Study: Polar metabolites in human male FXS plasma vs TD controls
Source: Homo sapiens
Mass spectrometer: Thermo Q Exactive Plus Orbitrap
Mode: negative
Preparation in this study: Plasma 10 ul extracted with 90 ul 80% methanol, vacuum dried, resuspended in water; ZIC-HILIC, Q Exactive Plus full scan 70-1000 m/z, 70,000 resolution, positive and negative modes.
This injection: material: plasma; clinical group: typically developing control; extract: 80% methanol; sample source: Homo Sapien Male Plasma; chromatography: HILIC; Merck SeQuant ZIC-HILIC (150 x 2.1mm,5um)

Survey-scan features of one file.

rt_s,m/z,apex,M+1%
116,418.305,1.3e5,-
116,561.416,1.2e5,-
116,497.167,9.3e4,-
118,846.588,8.3e5,59
118,195.138,7.5e5,-
118,219.167,6.4e5,41
118,240.173,6.2e5,32
118,242.189,4.5e5,38
118,211.170,4.3e5,-
118,280.622,4.2e5,-
118,389.270,4.0e5,-
118,222.938,3.7e5,-
118,237.149,3.6e5,-
118,213.186,3.2e5,-
118,441.359,3.1e5,32
118,393.301,2.9e5,32
118,208.146,2.8e5,-
118,249.078,2.7e5,-
118,239.059,2.0e5,-
118,840.541,1.9e5,-
118,469.380,1.6e5,-
118,230.661,1.4e5,-
118,345.280,1.2e5,-
118,383.154,5.5e5,-
118,697.482,4.2e5,56
118,490.362,4.0e5,-
118,241.072,3.5e5,-
118,549.380,2.1e5,-
118,422.336,2.1e5,-
118,405.301,2.0e5,-
118,465.323,2.0e5,-
118,395.317,1.9e5,-
118,227.038,1.8e5,-
118,224.173,1.3e5,-
118,413.327,1.1e5,-
118,493.353,1.0e5,-
119,435.312,6.1e5,30
119,205.159,5.1e5,-
119,133.040,3.5e5,-
119,225.168,3.4e5,-
